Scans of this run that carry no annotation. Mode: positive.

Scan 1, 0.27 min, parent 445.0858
98.975:981
144.981:1121
158.996:6353
170.996:4187
177.007:2891
189.007:4370
207.017:956
219.017:9316
231.017:1633
237.028:1439
249.028:3474
265.023:5293
279.038:10000
309.049:2424

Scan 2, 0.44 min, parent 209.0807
55.018:2423
59.049:960
84.960:1378
87.044:2974
89.060:1477
103.039:2764
121.065:2109
131.049:1260
145.028:1093
149.060:3359
163.096:1423
177.054:10000
191.070:2042
209.079:5981

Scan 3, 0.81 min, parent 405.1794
137.059:478
151.039:1053
167.070:392
181.049:832
199.064:2465
217.075:4834
227.059:1753
235.085:421
243.023:409
245.069:10000
263.080:1530
303.087:1642
341.163:483
359.173:767

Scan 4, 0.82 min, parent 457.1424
125.096:251
143.106:301
199.064:945
217.075:1904
245.070:310
279.022:935
297.031:10000
298.034:671
315.041:5977
338.058:336
378.858:207

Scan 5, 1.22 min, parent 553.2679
209.165:645
281.094:1122
283.110:5103
284.113:358
299.105:4780
327.100:10000
328.102:812
507.262:426

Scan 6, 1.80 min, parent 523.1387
153.055:208
185.080:1100
281.046:4666
299.056:10000
300.060:506
317.068:725
322.072:406
361.012:1676
379.023:1025
425.162:211
523.138:3469

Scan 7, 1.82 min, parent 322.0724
154.941:227
172.952:484
190.962:245
222.948:231
242.994:357
266.974:540
281.046:4548
282.049:282
299.056:10000
300.060:494
303.141:797
317.067:710
322.072:500

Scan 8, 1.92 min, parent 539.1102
188.924:472
214.940:952
240.956:1104
258.966:2043
297.018:10000
298.022:586
315.028:2507
338.046:401
539.109:1447

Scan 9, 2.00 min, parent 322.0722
172.952:525
190.963:217
222.948:307
242.994:410
266.974:466
281.046:4539
282.048:216
299.056:10000
300.060:489
303.141:387
317.067:591
322.072:532

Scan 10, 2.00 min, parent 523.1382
185.081:977
281.046:4792
282.050:237
289.066:250
299.056:10000
300.059:458
317.067:640
322.073:420
361.012:1631
379.023:712
523.138:2998

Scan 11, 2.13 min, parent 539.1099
188.924:530
214.940:1036
240.956:942
258.966:1825
297.018:10000
298.021:572
315.028:2155
338.045:375
539.110:1678

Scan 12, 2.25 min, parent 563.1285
140.068:1869
158.996:3025
177.007:2043
185.012:1840
201.007:1396
219.017:4397
237.028:3569
295.050:1899
313.059:2747
385.080:1373
403.091:3840
427.092:1764
517.122:10000
563.126:1368

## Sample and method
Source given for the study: built environment
MS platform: Q Exactive
Material: cloth surface swab
Method: C18 positive ESI Q Exactive Plus
Extract: 50% ethanol
Surface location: floor_addIfOfficeOrLab
Setting: office building
Study: Environmental metabolome of science and office buildings
